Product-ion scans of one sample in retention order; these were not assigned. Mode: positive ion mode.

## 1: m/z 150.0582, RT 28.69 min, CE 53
(56.0499,799)|(61.0109,999)|(89.9486,348)|(92.0039,602)|(104.0531,579)|(133.0316,400)

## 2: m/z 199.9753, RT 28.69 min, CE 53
(50.8650,411)|(57.0463,393)|(63.8774,456)|(92.0018,999)|(101.5857,457)|(117.7955,524)|(120.8380,467)|(122.7247,532)|(144.3910,547)

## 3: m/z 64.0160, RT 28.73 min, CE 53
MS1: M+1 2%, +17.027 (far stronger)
(58.8129,412)|(59.4441,464)|(60.1089,352)|(64.0184,999)

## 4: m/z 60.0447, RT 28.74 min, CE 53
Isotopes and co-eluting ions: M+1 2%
(60.0447,222)|(60.0811,999)

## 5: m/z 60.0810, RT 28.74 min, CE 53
(60.0447,229)|(60.0811,999)

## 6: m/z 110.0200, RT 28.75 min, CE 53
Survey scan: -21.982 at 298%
(64.9967,999)|(69.0451,681)

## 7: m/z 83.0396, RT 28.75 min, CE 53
(58.0542,758)|(68.1965,848)|(74.0965,999)

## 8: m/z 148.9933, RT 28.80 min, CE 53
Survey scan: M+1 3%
(50.9753,761)|(71.0329,903)|(87.9045,837)|(89.6879,828)|(129.7223,848)|(147.3015,999)

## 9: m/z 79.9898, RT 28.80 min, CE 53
(51.5448,999)

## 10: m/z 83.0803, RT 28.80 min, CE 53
(53.6070,746)|(59.8265,784)|(62.1979,911)|(62.7926,759)|(64.8856,787)|(65.4567,999)

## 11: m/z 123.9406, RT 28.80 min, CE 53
(59.0680,423)|(77.0914,999)

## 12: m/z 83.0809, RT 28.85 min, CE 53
(64.6220,999)|(69.6053,922)

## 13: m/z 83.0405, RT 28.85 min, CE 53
(54.6561,794)|(55.0941,999)|(57.4564,844)|(72.5488,862)|(74.0961,876)|(76.4060,898)

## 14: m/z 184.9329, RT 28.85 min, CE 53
(84.0445,660)|(92.0019,999)|(96.0477,510)|(144.0658,584)|(148.1957,712)

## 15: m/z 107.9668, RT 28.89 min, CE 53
(62.9997,999)|(100.9428,206)

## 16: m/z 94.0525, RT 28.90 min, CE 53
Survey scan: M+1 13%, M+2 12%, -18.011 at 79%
(52.0186,999)|(55.2259,619)|(62.9922,579)|(80.4785,542)|(92.1763,550)

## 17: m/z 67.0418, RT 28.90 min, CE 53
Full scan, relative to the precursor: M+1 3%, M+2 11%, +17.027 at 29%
(51.2502,999)

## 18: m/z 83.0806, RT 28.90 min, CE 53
(55.0677,584)|(57.8510,639)|(61.2291,797)|(61.6658,763)|(64.6877,737)|(74.0963,999)

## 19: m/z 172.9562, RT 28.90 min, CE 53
(69.0701,63)|(86.0965,999)|(92.0020,45)|(132.1020,213)

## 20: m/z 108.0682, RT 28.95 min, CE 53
(51.0064,268)|(62.9999,999)|(66.8823,283)|(72.0807,344)

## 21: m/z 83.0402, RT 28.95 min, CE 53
(71.1874,989)|(76.3204,999)

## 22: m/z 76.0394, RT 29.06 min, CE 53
(57.0395,249)|(58.0655,999)|(60.4823,236)|(64.4281,312)|(72.1520,267)

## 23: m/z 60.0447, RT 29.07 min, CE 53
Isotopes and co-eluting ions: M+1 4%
(56.1843,999)

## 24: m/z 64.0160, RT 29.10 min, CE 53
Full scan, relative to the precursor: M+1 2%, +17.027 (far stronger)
(62.4387,515)|(64.0185,999)

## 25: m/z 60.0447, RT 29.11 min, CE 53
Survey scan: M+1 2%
(60.0447,245)|(60.0811,999)

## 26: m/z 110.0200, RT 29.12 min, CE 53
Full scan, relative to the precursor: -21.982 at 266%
(64.9971,999)|(69.0449,844)|(97.1203,755)

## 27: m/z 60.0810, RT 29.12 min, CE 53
(60.0447,267)|(60.0811,999)

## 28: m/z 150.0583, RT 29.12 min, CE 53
(56.0498,999)|(61.0109,902)|(61.8917,378)|(92.0046,441)|(95.9593,372)|(104.0524,555)

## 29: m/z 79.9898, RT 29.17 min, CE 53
(50.8781,988)|(57.4507,796)|(59.6271,957)|(62.9573,797)|(71.0325,999)

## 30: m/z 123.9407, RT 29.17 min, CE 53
(56.8173,592)|(59.7221,459)|(77.0912,999)|(109.3042,690)

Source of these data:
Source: Mus musculus
Instrument: Thermo Q Exactive Orbitrap
Preparation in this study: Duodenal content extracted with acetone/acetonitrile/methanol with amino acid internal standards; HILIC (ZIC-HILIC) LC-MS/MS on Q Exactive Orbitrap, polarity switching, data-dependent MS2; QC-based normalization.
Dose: 3 µg per mouse
Material: duodenum intestinal content
Time: 4 h after injection
Treatment: intracerebroventricular leptin
Sample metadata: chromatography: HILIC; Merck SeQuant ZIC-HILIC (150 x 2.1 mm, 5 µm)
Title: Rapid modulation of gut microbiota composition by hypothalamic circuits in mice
